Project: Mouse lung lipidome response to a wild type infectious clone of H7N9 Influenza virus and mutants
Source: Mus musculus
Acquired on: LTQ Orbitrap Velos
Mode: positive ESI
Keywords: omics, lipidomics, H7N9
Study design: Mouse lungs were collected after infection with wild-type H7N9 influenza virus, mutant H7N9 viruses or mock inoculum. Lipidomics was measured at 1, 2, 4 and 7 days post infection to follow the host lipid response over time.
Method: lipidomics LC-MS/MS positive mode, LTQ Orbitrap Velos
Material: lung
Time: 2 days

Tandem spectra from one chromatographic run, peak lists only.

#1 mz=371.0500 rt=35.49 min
mz=111.0466 int=233
mz=129.1018 int=1296
mz=147.0241 int=955
mz=195.0262 int=2499
mz=203.1155 int=316
mz=241.1003 int=1885
mz=259.1479 int=4197
mz=268.2744 int=263
mz=268.9671 int=479
mz=295.0227 int=1356
mz=310.9612 int=871
mz=313.0962 int=268
mz=325.3703 int=360
mz=329.0208 int=10000
mz=352.3698 int=281
mz=353.1463 int=3345
mz=354.3250 int=309
mz=355.0807 int=5083

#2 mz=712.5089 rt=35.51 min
mz=263.2322 int=1924
mz=302.2764 int=2920
mz=320.2441 int=2136
mz=361.1897 int=2362
mz=393.2976 int=2829
mz=449.2732 int=2985
mz=450.3229 int=1832
mz=576.4908 int=10000
mz=588.6582 int=1921
mz=614.5868 int=6048
mz=626.3328 int=1992
mz=628.1422 int=2040
mz=631.5571 int=2575
mz=649.5433 int=4308
mz=652.5660 int=2527
mz=654.4969 int=2516
mz=667.5050 int=2873
mz=694.5603 int=7535

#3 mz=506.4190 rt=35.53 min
mz=123.1003 int=591
mz=155.0472 int=1644
mz=183.1501 int=370
mz=302.2985 int=396
mz=303.1655 int=420
mz=418.3235 int=365
mz=419.2922 int=429
mz=425.3064 int=466
mz=433.3676 int=637
mz=443.3834 int=970
mz=447.3929 int=482
mz=448.4630 int=452
mz=461.4331 int=10000
mz=462.3027 int=482
mz=488.4188 int=2654
mz=489.4200 int=1619
mz=490.2089 int=497
mz=497.5339 int=779

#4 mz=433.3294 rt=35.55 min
mz=85.0808 int=3152
mz=127.0635 int=6558
mz=141.0785 int=6553
mz=148.9443 int=760
mz=273.7831 int=281
mz=275.0800 int=8403
mz=275.6943 int=359
mz=287.7596 int=281
mz=289.1115 int=10000
mz=293.1530 int=1809
mz=303.3109 int=121
mz=307.1601 int=2310
mz=320.9868 int=143
mz=322.9619 int=151

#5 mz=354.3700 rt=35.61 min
mz=103.0551 int=10000
mz=175.0726 int=7051
mz=266.9483 int=294
mz=291.2374 int=104
mz=296.2501 int=114
mz=309.1043 int=323
mz=336.2858 int=1082
mz=337.1912 int=2974

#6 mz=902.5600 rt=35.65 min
mz=574.4717 int=1685
mz=603.3716 int=1273
mz=642.6602 int=1334
mz=699.6331 int=1661
mz=717.6776 int=4426
mz=735.5248 int=1556
mz=740.5646 int=7705
mz=757.5459 int=1967
mz=815.6449 int=10000
mz=816.4769 int=2097
mz=817.7021 int=4895
mz=826.6854 int=1570
mz=841.2227 int=1241
mz=842.6708 int=2583
mz=844.6621 int=2079
mz=870.9581 int=2283
mz=884.6047 int=8726
mz=885.6600 int=2329

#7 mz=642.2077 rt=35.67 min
mz=97.1039 int=605
mz=99.9774 int=540
mz=196.7842 int=592
mz=223.0629 int=826
mz=225.0414 int=816
mz=237.0782 int=3982
mz=281.0509 int=1755
mz=285.0081 int=2690
mz=299.0608 int=2240
mz=325.8516 int=790
mz=341.0161 int=1639
mz=355.0686 int=10000
mz=359.0280 int=1548
mz=500.0956 int=575
mz=520.3408 int=628
mz=520.9973 int=700
mz=544.6810 int=547

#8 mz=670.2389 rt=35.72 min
mz=207.0123 int=562
mz=222.9985 int=1388
mz=281.1170 int=327
mz=355.0170 int=10000
mz=369.1620 int=619
mz=371.0281 int=9199
mz=407.0721 int=832
mz=408.0332 int=293
mz=429.1751 int=650
mz=445.0612 int=4404
mz=463.0759 int=1521
mz=464.1972 int=1046
mz=571.5093 int=795
mz=572.4327 int=450
mz=577.1860 int=867
mz=593.0638 int=9600
mz=607.1307 int=2438
mz=652.4456 int=606

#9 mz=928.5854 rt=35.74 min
mz=268.9787 int=248
mz=286.9892 int=10000
mz=287.9926 int=1395
mz=305.0001 int=400
mz=373.2074 int=106
mz=374.2135 int=142
mz=437.2022 int=159
mz=509.1979 int=158
mz=510.2055 int=223
mz=600.2526 int=114
mz=650.2797 int=123
mz=664.4995 int=151
mz=671.2575 int=129
mz=672.2567 int=186
mz=766.4451 int=211

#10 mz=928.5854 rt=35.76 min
mz=269.0079 int=108
mz=286.9242 int=6108
mz=287.9185 int=1247
mz=293.1534 int=110
mz=510.2558 int=107
mz=623.5070 int=10000
mz=624.5569 int=233
mz=663.6036 int=179
mz=664.5277 int=870
mz=672.1686 int=359
mz=686.5889 int=209
mz=766.5858 int=131
mz=872.5277 int=113
mz=883.6450 int=397
mz=910.7748 int=513

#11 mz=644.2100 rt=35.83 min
mz=207.1195 int=185
mz=223.0413 int=850
mz=224.0401 int=269
mz=225.0922 int=382
mz=355.0876 int=1099
mz=356.0503 int=829
mz=357.0557 int=2428
mz=371.1050 int=1487
mz=372.0939 int=1108
mz=373.1084 int=3110
mz=431.1725 int=143
mz=445.0638 int=492
mz=446.0514 int=534
mz=447.1220 int=1915
mz=579.0559 int=629
mz=593.3254 int=320
mz=595.0578 int=10000
mz=609.2006 int=1775

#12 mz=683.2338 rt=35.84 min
mz=297.2549 int=1198
mz=341.2275 int=1226
mz=489.1830 int=1947
mz=498.4402 int=3188
mz=502.5777 int=1593
mz=559.6006 int=1403
mz=607.4953 int=1261
mz=609.4076 int=1423
mz=619.5428 int=1676
mz=620.5606 int=1584
mz=623.7023 int=2014
mz=624.5524 int=2732
mz=625.4015 int=2522
mz=637.3801 int=2407
mz=638.3643 int=10000
mz=664.5197 int=2595
mz=665.4768 int=6895
mz=666.5779 int=1503

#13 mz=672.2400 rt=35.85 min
mz=207.0580 int=572
mz=223.1105 int=1030
mz=355.0801 int=3684
mz=356.0939 int=3118
mz=357.0827 int=6890
mz=371.0789 int=2832
mz=372.0969 int=1885
mz=373.1199 int=5996
mz=431.1946 int=793
mz=445.2010 int=1233
mz=446.1463 int=991
mz=447.1213 int=4160
mz=573.6166 int=512
mz=579.1424 int=1102
mz=594.2900 int=2404
mz=595.2126 int=10000
mz=609.2963 int=2098
mz=654.2816 int=505

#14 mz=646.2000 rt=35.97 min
mz=222.9951 int=464
mz=224.9707 int=474
mz=356.0656 int=527
mz=357.0746 int=1986
mz=358.0892 int=837
mz=359.0604 int=1221
mz=371.1452 int=626
mz=372.1011 int=714
mz=373.0836 int=2355
mz=374.0735 int=1179
mz=375.0721 int=1781
mz=447.1610 int=974
mz=448.1623 int=782
mz=449.0915 int=1456
mz=581.0699 int=700
mz=597.0487 int=10000
mz=611.1181 int=1743
mz=628.5920 int=598

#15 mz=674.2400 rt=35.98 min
mz=355.0785 int=1332
mz=356.0212 int=1476
mz=357.1432 int=4106
mz=358.0663 int=2542
mz=359.0580 int=3750
mz=372.1617 int=920
mz=373.0807 int=3823
mz=374.1273 int=2208
mz=375.1847 int=2800
mz=447.1846 int=1697
mz=448.0977 int=1628
mz=449.1325 int=2607
mz=581.1679 int=1544
mz=596.1432 int=2023
mz=597.1360 int=10000
mz=611.2006 int=2639
mz=656.5109 int=1903
mz=657.6042 int=1770

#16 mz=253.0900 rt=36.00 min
mz=123.0232 int=361
mz=125.0512 int=794
mz=137.1314 int=311
mz=151.0716 int=377
mz=169.0120 int=517
mz=181.0045 int=296
mz=183.1094 int=371
mz=189.1797 int=352
mz=193.0315 int=1519
mz=195.0182 int=5674
mz=197.1533 int=512
mz=207.1685 int=771
mz=210.2133 int=373
mz=211.0009 int=5703
mz=217.2490 int=1326
mz=225.1141 int=395
mz=235.1653 int=10000
mz=236.2043 int=446

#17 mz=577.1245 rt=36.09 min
mz=221.0424 int=6992
mz=237.2502 int=2578
mz=263.3068 int=1307
mz=265.0887 int=3673
mz=267.2777 int=1520
mz=281.1064 int=3683
mz=313.3709 int=1822
mz=355.1072 int=10000
mz=371.2456 int=1439
mz=415.0254 int=3607
mz=475.7525 int=1397
mz=489.1137 int=4015
mz=503.4272 int=1638
mz=517.3993 int=1402
mz=519.3795 int=2062
mz=558.5541 int=4143
mz=559.4499 int=8823
mz=560.3821 int=4220

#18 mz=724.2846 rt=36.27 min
mz=184.0765 int=992
mz=360.4051 int=1153
mz=361.3130 int=3000
mz=364.3453 int=7666
mz=365.2300 int=1957
mz=366.1808 int=869
mz=390.3153 int=826
mz=539.4648 int=2451
mz=583.6407 int=2673
mz=600.6301 int=1157
mz=625.6222 int=2605
mz=626.4056 int=1742
mz=661.5471 int=1429
mz=664.5291 int=2051
mz=665.5228 int=1287
mz=679.5403 int=4102
mz=706.3884 int=10000
mz=707.6223 int=4170

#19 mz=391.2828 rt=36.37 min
mz=113.0959 int=3613
mz=148.9564 int=9478
mz=166.9706 int=1926
mz=233.1834 int=132
mz=260.0377 int=150
mz=261.0988 int=1809
mz=275.2856 int=101
mz=279.1007 int=10000
mz=279.9409 int=110
mz=289.1378 int=148
mz=328.1707 int=121
mz=346.3642 int=127
mz=373.2164 int=722
mz=374.2892 int=140

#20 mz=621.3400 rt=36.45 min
mz=161.0379 int=425
mz=172.9694 int=259
mz=225.0288 int=1588
mz=229.0736 int=1206
mz=239.0323 int=1495
mz=271.2426 int=243
mz=281.0813 int=407
mz=285.1260 int=178
mz=295.1292 int=421
mz=335.1824 int=323
mz=337.1581 int=1625
mz=351.2194 int=403
mz=415.2170 int=10000
mz=416.2470 int=300
mz=433.1665 int=424
mz=509.1762 int=721
mz=565.2656 int=3523
mz=603.5240 int=199

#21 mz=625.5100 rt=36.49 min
mz=145.0732 int=1256
mz=159.0335 int=1561
mz=169.0639 int=1449
mz=170.0909 int=1287
mz=171.1464 int=1110
mz=173.0493 int=1384
mz=199.1853 int=1469
mz=239.1776 int=1761
mz=240.2094 int=1176
mz=295.1542 int=1168
mz=313.2161 int=8174
mz=314.2566 int=10000
mz=315.2531 int=3320
mz=368.3467 int=2703
mz=369.3069 int=2700
mz=387.2382 int=1180
mz=607.3334 int=2607
mz=608.3373 int=1758

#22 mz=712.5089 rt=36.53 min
mz=154.9141 int=2901
mz=211.0284 int=2692
mz=245.1970 int=1588
mz=301.3588 int=1629
mz=302.2569 int=2830
mz=320.3354 int=1456
mz=361.2054 int=5446
mz=375.3375 int=1644
mz=394.2645 int=1680
mz=449.3492 int=1406
mz=450.3659 int=3415
mz=455.2436 int=1432
mz=571.7338 int=1515
mz=576.5458 int=10000
mz=614.5939 int=1858
mz=649.5529 int=1957
mz=694.5100 int=4117
mz=695.5736 int=2029

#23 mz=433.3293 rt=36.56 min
mz=85.1017 int=2394
mz=99.0645 int=1130
mz=127.0401 int=4622
mz=141.0501 int=5171
mz=148.9509 int=1627
mz=273.6957 int=101
mz=275.0626 int=10000
mz=289.0530 int=9956
mz=289.6837 int=282
mz=293.1078 int=1429
mz=307.1447 int=1547
mz=320.8661 int=152
mz=322.9143 int=209
mz=415.4131 int=123

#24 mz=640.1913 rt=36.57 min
mz=280.9773 int=10000
mz=296.9529 int=9365
mz=298.9721 int=2505
mz=341.2820 int=557
mz=355.0360 int=5542
mz=370.9663 int=1147
mz=373.0249 int=1785
mz=455.3593 int=1520
mz=576.6193 int=669
mz=577.5959 int=1066
mz=580.6117 int=387
mz=582.3705 int=609
mz=583.2263 int=2671
mz=584.3021 int=609
mz=594.9722 int=7871
mz=604.6530 int=526
mz=621.5557 int=991
mz=622.4976 int=1707

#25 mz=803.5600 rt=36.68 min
mz=184.0534 int=239
mz=203.0622 int=649
mz=204.1447 int=423
mz=219.1036 int=10000
mz=220.0862 int=7168
mz=221.0811 int=1887
mz=561.2261 int=263
mz=586.1472 int=236
mz=617.6066 int=284
mz=618.5275 int=817
mz=674.3422 int=262
mz=698.4764 int=492
mz=729.6210 int=583
mz=730.4451 int=1318
mz=754.4812 int=1510
mz=784.7478 int=734
mz=785.7704 int=2522
mz=786.5254 int=5659

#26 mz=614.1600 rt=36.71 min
mz=281.1239 int=1852
mz=282.0825 int=980
mz=283.0758 int=2249
mz=297.1239 int=2686
mz=298.1720 int=921
mz=299.0930 int=3054
mz=300.1218 int=1174
mz=301.1829 int=845
mz=355.1936 int=1241
mz=356.1697 int=742
mz=357.1741 int=2198
mz=358.1341 int=927
mz=359.1206 int=2190
mz=373.0224 int=864
mz=551.2952 int=850
mz=569.5653 int=653
mz=596.5395 int=4575
mz=597.3470 int=10000

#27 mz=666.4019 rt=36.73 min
mz=100.1117 int=133
mz=121.1004 int=100
mz=184.0729 int=176
mz=215.1425 int=322
mz=223.0509 int=377
mz=241.1931 int=128
mz=243.1742 int=126
mz=271.2044 int=576
mz=279.1131 int=796
mz=311.2939 int=167
mz=335.1753 int=929
mz=377.0946 int=106
mz=433.1512 int=561
mz=453.1207 int=829
mz=509.1827 int=3884
mz=565.2454 int=1191
mz=621.3072 int=10000

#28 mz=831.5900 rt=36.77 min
mz=124.8973 int=534
mz=166.8791 int=579
mz=184.0722 int=3521
mz=186.9463 int=512
mz=195.0353 int=1962
mz=219.1732 int=10000
mz=220.1765 int=7495
mz=249.2838 int=780
mz=261.1396 int=557
mz=278.2523 int=504
mz=283.0195 int=1890
mz=293.0019 int=679
mz=314.7526 int=564
mz=332.1801 int=711
mz=354.0386 int=510
mz=435.3537 int=611
mz=709.6801 int=630
mz=754.9297 int=627

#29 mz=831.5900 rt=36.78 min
mz=203.0503 int=678
mz=204.0839 int=986
mz=219.0749 int=10000
mz=220.0866 int=8120
mz=221.1344 int=1991
mz=282.9441 int=681
mz=549.5668 int=352
mz=571.5340 int=297
mz=637.3754 int=1041
mz=645.5461 int=364
mz=646.5740 int=1186
mz=730.4464 int=580
mz=771.5383 int=594
mz=785.6063 int=276
mz=786.5880 int=342
mz=788.6187 int=422
mz=812.6945 int=742
mz=813.7443 int=753

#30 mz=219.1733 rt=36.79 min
mz=121.0555 int=1436
mz=123.1282 int=367
mz=143.9826 int=461
mz=145.0688 int=1857
mz=149.1073 int=2627
mz=151.1790 int=506
mz=159.0496 int=3274
mz=161.1289 int=2258
mz=163.1253 int=3137
mz=165.1383 int=412
mz=173.0841 int=2206
mz=177.0870 int=2214
mz=177.9711 int=2413
mz=186.9973 int=248
mz=191.1024 int=271
mz=199.1262 int=260
mz=201.1814 int=3059
mz=203.1828 int=10000

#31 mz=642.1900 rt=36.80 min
mz=223.1140 int=1439
mz=281.0382 int=5645
mz=282.0550 int=2358
mz=283.0265 int=3967
mz=296.9825 int=3440
mz=298.0656 int=1936
mz=299.1035 int=5024
mz=301.1562 int=1069
mz=355.0898 int=6465
mz=356.1923 int=996
mz=357.0389 int=3025
mz=371.1497 int=4229
mz=445.0842 int=3042
mz=593.2084 int=10000
mz=597.1227 int=7573
mz=607.3099 int=2111
mz=624.4144 int=3496
mz=625.6440 int=982

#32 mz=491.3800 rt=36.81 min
mz=307.1428 int=268
mz=392.1621 int=116
mz=403.0333 int=112
mz=428.0396 int=128
mz=431.3167 int=319
mz=435.0782 int=151
mz=445.3323 int=1160
mz=446.2733 int=10000
mz=446.9175 int=132
mz=472.4336 int=132
mz=473.3407 int=1288
mz=474.3952 int=254
mz=483.3099 int=117

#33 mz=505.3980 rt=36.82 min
mz=221.2805 int=816
mz=281.0801 int=872
mz=282.0936 int=1079
mz=283.0493 int=1427
mz=311.2581 int=641
mz=343.3161 int=684
mz=369.2775 int=596
mz=415.1381 int=742
mz=430.7122 int=630
mz=442.2791 int=2131
mz=445.4248 int=2416
mz=447.2615 int=2030
mz=460.3042 int=4070
mz=469.4011 int=797
mz=487.4124 int=10000
mz=488.3236 int=3757
mz=489.0568 int=3359
mz=497.0827 int=1185

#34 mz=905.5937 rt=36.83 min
mz=91.0538 int=435
mz=95.0849 int=439
mz=109.1008 int=285
mz=119.0854 int=295
mz=198.9725 int=466
mz=265.0079 int=341
mz=283.0179 int=10000
mz=286.9893 int=3298
mz=287.9923 int=1091
mz=288.9943 int=701
mz=304.9987 int=292
mz=313.2722 int=1600
mz=314.2765 int=800
mz=599.4930 int=352
mz=600.5049 int=1951
mz=623.5002 int=1901
mz=645.4819 int=2004
mz=765.4640 int=880

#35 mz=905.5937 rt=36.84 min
mz=282.9793 int=742
mz=286.9659 int=326
mz=287.9773 int=171
mz=313.3122 int=283
mz=599.5620 int=2144
mz=600.5172 int=10000
mz=601.4810 int=192
mz=623.5601 int=218
mz=645.4965 int=3696
mz=646.6396 int=227
mz=663.6075 int=244
mz=765.4948 int=520
mz=860.0645 int=157
mz=860.7325 int=183
mz=887.5614 int=368

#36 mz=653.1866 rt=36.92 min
mz=297.3037 int=920
mz=369.2409 int=797
mz=391.1938 int=1830
mz=447.2300 int=10000
mz=467.4915 int=780
mz=468.5100 int=2242
mz=565.3839 int=887
mz=572.7511 int=1113
mz=589.6626 int=1772
mz=590.7501 int=1130
mz=595.0093 int=793
mz=595.6891 int=1011
mz=597.2558 int=2749
mz=607.5610 int=1174
mz=608.5801 int=2108
mz=634.6729 int=2054
mz=635.5028 int=5410
mz=636.4937 int=2164

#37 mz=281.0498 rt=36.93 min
mz=105.0455 int=330
mz=123.1470 int=1054
mz=141.0417 int=319
mz=149.1071 int=476
mz=151.1056 int=400
mz=163.1001 int=383
mz=193.1108 int=279
mz=205.1693 int=440
mz=207.0436 int=402
mz=221.1398 int=1278
mz=223.1596 int=663
mz=235.2557 int=1512
mz=239.2465 int=790
mz=245.2286 int=2164
mz=253.2423 int=442
mz=262.1967 int=698
mz=263.1334 int=10000
mz=264.1865 int=939

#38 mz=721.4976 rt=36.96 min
mz=183.9961 int=10000
mz=234.2296 int=1466
mz=289.1989 int=1815
mz=393.4255 int=1450
mz=461.4322 int=1599
mz=549.6373 int=4395
mz=578.8732 int=1511
mz=598.6904 int=2089
mz=622.2821 int=4739
mz=623.6549 int=2854
mz=647.4552 int=1533
mz=657.5569 int=1494
mz=658.6897 int=2227
mz=662.5347 int=1477
mz=663.7112 int=1477
mz=679.5077 int=1521
mz=686.5670 int=1189
mz=703.6526 int=6909

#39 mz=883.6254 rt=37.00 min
mz=95.0854 int=229
mz=96.0883 int=197
mz=100.1119 int=2041
mz=219.1750 int=256
mz=265.0082 int=255
mz=283.0182 int=10000
mz=284.0215 int=2578
mz=285.0228 int=1699
mz=311.2342 int=414
mz=313.2724 int=1173
mz=314.2766 int=491
mz=367.2603 int=467
mz=446.1586 int=393
mz=601.5045 int=696
mz=622.4941 int=371
mz=623.4890 int=1571
mz=633.2387 int=202
mz=641.5055 int=267

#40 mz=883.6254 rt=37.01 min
mz=282.9666 int=1543
mz=284.0773 int=458
mz=285.0117 int=295
mz=600.5392 int=204
mz=601.5865 int=480
mz=621.5353 int=1387
mz=622.5359 int=2181
mz=623.5023 int=10000
mz=624.6390 int=247
mz=641.6953 int=436
mz=664.4612 int=307
mz=665.3938 int=444
mz=698.6123 int=303
mz=711.5474 int=203
mz=796.6849 int=239
mz=823.5865 int=328
mz=842.6222 int=293
mz=865.6616 int=530

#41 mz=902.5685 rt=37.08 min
mz=286.9309 int=10000
mz=455.4181 int=680
mz=456.3481 int=576
mz=469.3964 int=872
mz=470.3978 int=1528
mz=599.2552 int=358
mz=603.6439 int=422
mz=639.6069 int=570
mz=647.3656 int=758
mz=717.5294 int=670
mz=815.7050 int=600
mz=817.6289 int=361
mz=841.7799 int=307
mz=842.6632 int=1175
mz=844.7628 int=535
mz=866.7274 int=356
mz=884.5513 int=1169
mz=885.5247 int=843

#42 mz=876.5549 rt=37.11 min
mz=184.0493 int=2045
mz=577.5815 int=2433
mz=599.4220 int=1776
mz=603.6290 int=3679
mz=616.4666 int=2676
mz=632.5763 int=4509
mz=654.3962 int=1603
mz=658.2971 int=2064
mz=691.5991 int=9570
mz=730.6053 int=2773
mz=771.4336 int=1479
mz=788.4641 int=1787
mz=789.6232 int=1991
mz=818.8282 int=1637
mz=840.6123 int=2137
mz=858.4581 int=10000
mz=859.6018 int=1689
mz=867.9208 int=3511

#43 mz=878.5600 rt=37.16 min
mz=287.0683 int=1538
mz=573.5327 int=1852
mz=605.7544 int=2822
mz=615.6403 int=1859
mz=693.7156 int=9717
mz=725.5642 int=1531
mz=748.7106 int=1543
mz=779.4420 int=2166
mz=791.5343 int=10000
mz=804.5111 int=1863
mz=818.4175 int=2605
mz=819.7966 int=2769
mz=833.6277 int=2603
mz=842.5822 int=3047
mz=843.7931 int=1653
mz=844.8108 int=2233
mz=860.7004 int=3289
mz=861.7272 int=3105

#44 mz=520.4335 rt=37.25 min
mz=137.0744 int=1155
mz=281.1833 int=997
mz=281.9274 int=1115
mz=390.3487 int=3052
mz=419.2615 int=1077
mz=430.1020 int=1558
mz=447.3763 int=1490
mz=457.3917 int=1874
mz=460.5211 int=1414
mz=461.6606 int=1497
mz=462.3528 int=1088
mz=474.4798 int=1848
mz=475.3758 int=8765
mz=476.3531 int=1113
mz=501.3875 int=1140
mz=502.3932 int=7061
mz=503.3236 int=10000
mz=504.1755 int=3315

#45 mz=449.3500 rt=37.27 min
mz=83.0514 int=670
mz=100.1366 int=936
mz=141.0700 int=7451
mz=142.0789 int=5571
mz=143.1002 int=1238
mz=148.9470 int=864
mz=166.9423 int=750
mz=167.9610 int=640
mz=289.1505 int=2383
mz=290.1437 int=4746
mz=291.1193 int=5166
mz=307.0822 int=2625
mz=308.1189 int=7427
mz=309.1236 int=10000
mz=313.2072 int=3010
mz=404.2002 int=743
mz=431.2466 int=3521
mz=433.0478 int=784

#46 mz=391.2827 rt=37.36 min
mz=113.0786 int=3381
mz=148.9855 int=9858
mz=167.0313 int=2114
mz=233.1613 int=181
mz=247.1617 int=131
mz=259.9574 int=226
mz=261.0779 int=2365
mz=279.1018 int=10000
mz=280.0958 int=173
mz=289.2306 int=223
mz=328.2720 int=128
mz=346.2449 int=369
mz=349.3009 int=105
mz=373.3967 int=1019

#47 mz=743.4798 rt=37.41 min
mz=177.0049 int=192
mz=194.9656 int=9282
mz=413.3211 int=303
mz=487.3490 int=308
mz=489.3949 int=102
mz=507.3557 int=245
mz=525.3659 int=207
mz=549.5394 int=7183
mz=550.3927 int=167
mz=571.5040 int=10000
mz=572.1731 int=524
mz=589.6123 int=776
mz=602.5706 int=107
mz=645.5817 int=162
mz=725.5634 int=187

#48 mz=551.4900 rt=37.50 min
mz=123.0141 int=1698
mz=135.0568 int=1771
mz=137.1308 int=1270
mz=149.0685 int=1244
mz=219.2139 int=2232
mz=220.1798 int=2438
mz=221.1777 int=1528
mz=237.1906 int=9541
mz=238.1862 int=10000
mz=239.1715 int=9221
mz=240.1567 int=6847
mz=241.1923 int=1707
mz=293.3571 int=1373
mz=294.3105 int=1301
mz=476.5396 int=1429
mz=477.4899 int=1683
mz=533.3270 int=2277
mz=534.3447 int=1335

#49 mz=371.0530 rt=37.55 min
mz=129.0021 int=907
mz=146.9920 int=817
mz=194.9838 int=2277
mz=203.0641 int=217
mz=241.2467 int=858
mz=259.1641 int=2786
mz=286.9053 int=218
mz=294.9435 int=1016
mz=311.1117 int=741
mz=312.9765 int=259
mz=315.2881 int=204
mz=325.2759 int=288
mz=326.3693 int=392
mz=328.9941 int=10000
mz=330.0065 int=267
mz=353.0982 int=2241
mz=354.2517 int=227
mz=355.0835 int=5767

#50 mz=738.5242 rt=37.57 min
mz=185.1969 int=2349
mz=301.1213 int=2545
mz=375.1985 int=2286
mz=443.2706 int=2095
mz=475.2912 int=2819
mz=549.5001 int=3638
mz=553.3484 int=3781
mz=565.4742 int=2449
mz=566.5897 int=10000
mz=584.4994 int=3120
mz=597.5547 int=4216
mz=602.5186 int=5069
mz=617.6238 int=2685
mz=675.6489 int=9136
mz=679.6193 int=2638
mz=709.6227 int=2870
mz=720.6659 int=9303
mz=721.5344 int=8687

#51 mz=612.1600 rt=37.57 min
mz=149.0434 int=548
mz=221.0836 int=570
mz=223.0624 int=4766
mz=225.0418 int=1647
mz=229.8225 int=217
mz=254.1659 int=227
mz=281.0502 int=6064
mz=285.0080 int=1527
mz=287.0049 int=442
mz=297.0803 int=687
mz=299.0605 int=8730
mz=355.0684 int=10000
mz=356.0707 int=786
mz=357.0662 int=2314
mz=428.0990 int=223
mz=490.0941 int=238
mz=549.4572 int=282
mz=595.1620 int=220

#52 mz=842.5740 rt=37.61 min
mz=549.4946 int=1964
mz=623.5978 int=462
mz=624.5908 int=1094
mz=625.5762 int=2900
mz=655.6185 int=703
mz=656.6114 int=1129
mz=657.6183 int=10000
mz=671.6699 int=623
mz=701.6809 int=230
mz=702.6580 int=223
mz=744.3319 int=280
mz=755.6475 int=260
mz=779.6945 int=324
mz=782.5219 int=324
mz=784.5179 int=215
mz=806.8062 int=237
mz=824.6343 int=1752
mz=842.5742 int=724

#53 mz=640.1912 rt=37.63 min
mz=281.0324 int=10000
mz=297.0942 int=9141
mz=298.9031 int=4075
mz=355.0050 int=5542
mz=371.1230 int=2751
mz=372.8707 int=1306
mz=455.4309 int=3955
mz=559.3792 int=1631
mz=576.4792 int=2444
mz=577.4677 int=2490
mz=582.3263 int=1510
mz=583.2988 int=1761
mz=594.5580 int=2573
mz=595.2095 int=6294
mz=596.3472 int=1216
mz=621.6141 int=2888
mz=622.5362 int=2242
mz=623.5359 int=2491

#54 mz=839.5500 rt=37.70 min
mz=136.1595 int=364
mz=141.0248 int=378
mz=184.0729 int=2756
mz=198.9734 int=10000
mz=201.7952 int=401
mz=207.9994 int=371
mz=216.9854 int=446
mz=281.0625 int=345
mz=316.7993 int=346
mz=373.2120 int=510
mz=391.6640 int=349
mz=499.0151 int=363
mz=583.2382 int=557
mz=627.2316 int=400
mz=653.5513 int=479
mz=654.5510 int=3860
mz=797.6283 int=371
mz=821.4615 int=447

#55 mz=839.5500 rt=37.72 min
mz=184.0996 int=100
mz=198.9148 int=382
mz=576.5047 int=138
mz=583.1367 int=121
mz=653.4694 int=1433
mz=654.5948 int=10000
mz=655.6680 int=199
mz=663.5184 int=193
mz=685.6724 int=114
mz=741.5408 int=201
mz=765.4314 int=288
mz=766.4998 int=106
mz=779.6215 int=214
mz=780.6643 int=267
mz=781.6249 int=109
mz=804.6365 int=101
mz=821.5703 int=441
mz=822.5682 int=210

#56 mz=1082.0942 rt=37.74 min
mz=463.8716 int=153
mz=465.0999 int=181
mz=478.1781 int=173
mz=573.1759 int=1171
mz=601.0767 int=4590
mz=664.5326 int=154
mz=811.7554 int=149
mz=891.4688 int=157
mz=894.8087 int=168
mz=906.8619 int=206
mz=919.7316 int=177
mz=994.3640 int=197
mz=1006.8214 int=198
mz=1008.8911 int=184
mz=1021.9664 int=216
mz=1063.8228 int=986
mz=1065.1362 int=10000
mz=1066.4209 int=303

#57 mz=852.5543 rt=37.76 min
mz=184.0368 int=1827
mz=255.1999 int=777
mz=568.3099 int=923
mz=578.4366 int=790
mz=580.0198 int=822
mz=608.2608 int=1159
mz=653.7555 int=772
mz=667.6768 int=10000
mz=696.7113 int=749
mz=765.4227 int=4502
mz=766.2322 int=1186
mz=767.6289 int=2266
mz=780.4590 int=807
mz=792.6422 int=1287
mz=793.8312 int=917
mz=794.6342 int=4321
mz=834.7172 int=5039
mz=835.6365 int=1353

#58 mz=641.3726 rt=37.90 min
mz=194.9173 int=10000
mz=195.9139 int=1711
mz=280.8852 int=1214
mz=283.0908 int=864
mz=297.1369 int=1288
mz=355.1111 int=1884
mz=370.9936 int=3289
mz=561.4811 int=1040
mz=579.4962 int=2664
mz=582.4382 int=890
mz=583.4114 int=867
mz=584.4313 int=1570
mz=593.0174 int=5186
mz=596.2260 int=875
mz=597.2896 int=2069
mz=607.4675 int=1479
mz=624.5089 int=3459
mz=625.4707 int=2686

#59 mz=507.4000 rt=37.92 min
mz=156.1253 int=619
mz=224.9266 int=634
mz=237.1638 int=537
mz=253.0770 int=723
mz=308.2161 int=505
mz=334.3109 int=517
mz=391.2812 int=473
mz=405.3886 int=549
mz=419.3887 int=635
mz=444.4322 int=688
mz=447.3541 int=1107
mz=448.4103 int=3606
mz=461.3038 int=677
mz=462.3625 int=8086
mz=471.5446 int=1410
mz=489.5161 int=10000
mz=490.4643 int=1571
mz=491.2202 int=518

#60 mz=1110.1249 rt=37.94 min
mz=413.1947 int=2344
mz=460.2548 int=1858
mz=531.2274 int=2157
mz=667.5254 int=1870
mz=803.7786 int=2556
mz=815.7539 int=2240
mz=816.5464 int=5020
mz=841.5260 int=2317
mz=843.3651 int=1945
mz=879.6393 int=1910
mz=922.4561 int=2507
mz=933.8715 int=2115
mz=938.4642 int=2167
mz=946.4340 int=2419
mz=958.7117 int=2277
mz=1026.6683 int=2164
mz=1091.7833 int=6729
mz=1092.5784 int=10000

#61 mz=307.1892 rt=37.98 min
mz=85.1214 int=2252
mz=99.0812 int=998
mz=141.0529 int=2710
mz=148.9153 int=10000
mz=166.9589 int=4412
mz=251.1796 int=134
mz=289.0995 int=2720

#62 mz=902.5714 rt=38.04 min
mz=287.0269 int=10000
mz=455.2382 int=5869
mz=456.2462 int=9185
mz=469.4424 int=9292
mz=470.3058 int=8828
mz=623.6052 int=1460
mz=642.5427 int=2272
mz=647.3281 int=1367
mz=717.5957 int=3267
mz=814.7219 int=1368
mz=815.4934 int=4238
mz=816.6249 int=1514
mz=817.4919 int=8047
mz=842.6743 int=1721
mz=844.6442 int=1918
mz=883.8018 int=1389
mz=884.6727 int=5088
mz=885.8527 int=2654

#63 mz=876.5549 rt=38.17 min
mz=184.0722 int=5469
mz=198.9734 int=10000
mz=217.9942 int=552
mz=331.8126 int=488
mz=396.0099 int=587
mz=447.3297 int=847
mz=497.4847 int=573
mz=548.8444 int=526
mz=586.3788 int=558
mz=594.7399 int=665
mz=661.1498 int=632
mz=680.8959 int=607
mz=791.4764 int=5171

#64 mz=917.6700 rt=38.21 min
mz=469.3084 int=5186
mz=470.3358 int=10000
mz=471.3101 int=5547
mz=471.9355 int=321
mz=657.6879 int=118
mz=732.7135 int=103
mz=859.6827 int=110
mz=899.7715 int=285

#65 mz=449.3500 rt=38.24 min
mz=99.0976 int=2500
mz=101.1394 int=208
mz=141.0920 int=10000
mz=142.1040 int=6587
mz=143.0711 int=1775
mz=148.9690 int=515
mz=150.0090 int=239
mz=289.2321 int=3076
mz=290.2071 int=9717
mz=291.1448 int=8716
mz=307.1731 int=1165
mz=308.1848 int=4626
mz=309.1367 int=5562
mz=313.2862 int=601
mz=393.2483 int=212
mz=404.2034 int=176
mz=431.4760 int=790
mz=432.8702 int=246

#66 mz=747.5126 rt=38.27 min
mz=183.9514 int=2593
mz=301.0649 int=567
mz=313.3400 int=1009
mz=463.2725 int=482
mz=467.3487 int=442
mz=469.4023 int=1040
mz=473.4005 int=434
mz=502.4226 int=446
mz=541.1629 int=402
mz=575.4876 int=10000
mz=606.6122 int=984
mz=617.5901 int=417
mz=649.5170 int=2214
mz=687.5022 int=919
mz=688.4750 int=1272
mz=704.4722 int=513
mz=729.5444 int=4087
mz=730.6918 int=990

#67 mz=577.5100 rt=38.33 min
mz=135.0635 int=2063
mz=161.1303 int=1809
mz=163.0995 int=1722
mz=175.0931 int=1805
mz=239.2339 int=5252
mz=240.2020 int=6048
mz=241.2321 int=2097
mz=245.1989 int=1528
mz=246.2289 int=1842
mz=263.2148 int=6720
mz=264.2400 int=7826
mz=265.2281 int=4389
mz=319.2474 int=6720
mz=320.2687 int=10000
mz=321.2347 int=6526
mz=502.5164 int=2925
mz=503.5860 int=4509
mz=521.5303 int=2250

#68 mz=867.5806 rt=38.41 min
mz=575.5591 int=1582
mz=623.5443 int=1709
mz=624.5209 int=10000
mz=625.2396 int=448
mz=629.6943 int=146
mz=683.6113 int=1333
mz=781.5963 int=105
mz=808.3687 int=249
mz=823.5826 int=291
mz=838.6652 int=126
mz=850.1562 int=169
mz=850.8138 int=105

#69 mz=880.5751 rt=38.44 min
mz=258.0393 int=1187
mz=551.7231 int=789
mz=565.5480 int=1322
mz=575.5035 int=10000
mz=577.2196 int=666
mz=589.6193 int=657
mz=593.5588 int=1371
mz=607.5944 int=3943
mz=617.7126 int=646
mz=621.5238 int=881
mz=623.6296 int=2473
mz=695.5492 int=2747
mz=779.5908 int=680
mz=793.5542 int=1639
mz=820.5957 int=1051
mz=822.6106 int=1619
mz=862.6346 int=1383
mz=863.7115 int=1161

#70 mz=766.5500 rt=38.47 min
mz=139.1097 int=248
mz=172.7978 int=233
mz=184.0726 int=4895
mz=224.9453 int=237
mz=237.2210 int=331
mz=256.9146 int=263
mz=311.2565 int=581
mz=313.2750 int=582
mz=451.5526 int=276
mz=458.1390 int=305
mz=520.5907 int=278
mz=532.7723 int=273
mz=549.4857 int=10000
mz=572.5051 int=260
mz=604.9620 int=260
mz=625.5192 int=557
mz=732.5483 int=245
mz=745.9187 int=254

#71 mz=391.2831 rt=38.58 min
mz=113.0686 int=3164
mz=148.9635 int=10000
mz=166.9913 int=2236
mz=233.1680 int=233
mz=247.2001 int=100
mz=261.0846 int=1888
mz=275.1911 int=163
mz=279.1118 int=9858
mz=328.1242 int=259
mz=346.2277 int=216
mz=355.3669 int=112
mz=373.3576 int=600
mz=374.2777 int=237

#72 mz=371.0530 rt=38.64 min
mz=128.9857 int=870
mz=146.9754 int=879
mz=161.0293 int=203
mz=194.9440 int=2556
mz=203.1068 int=219
mz=241.0253 int=974
mz=259.1491 int=2747
mz=268.3251 int=428
mz=269.0222 int=219
mz=294.9955 int=1216
mz=310.8735 int=805
mz=313.0874 int=232
mz=325.2084 int=433
mz=326.2404 int=257
mz=328.9541 int=10000
mz=352.9524 int=2607
mz=354.1257 int=224
mz=355.0479 int=3884

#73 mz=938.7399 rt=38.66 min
mz=427.5194 int=1326
mz=548.3895 int=1558
mz=702.1548 int=1496
mz=735.8005 int=1713
mz=766.6078 int=2539
mz=778.6782 int=1757
mz=792.3516 int=7044
mz=793.3887 int=3644
mz=834.1963 int=1455
mz=846.3054 int=1662
mz=850.5775 int=2252
mz=851.7657 int=1277
mz=865.3180 int=1486
mz=879.7115 int=1979
mz=881.8192 int=2477
mz=903.8071 int=3050
mz=920.6785 int=10000
mz=921.6439 int=2890

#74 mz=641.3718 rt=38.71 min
mz=194.9727 int=10000
mz=281.0953 int=461
mz=282.0028 int=183
mz=283.1219 int=237
mz=297.1627 int=1194
mz=298.0466 int=269
mz=355.3078 int=315
mz=371.1543 int=447
mz=372.1739 int=244
mz=488.0658 int=225
mz=543.5120 int=270
mz=578.5977 int=294
mz=585.3953 int=186
mz=595.4306 int=246
mz=596.1675 int=1172
mz=597.4427 int=249
mz=623.4541 int=706
mz=624.3931 int=238
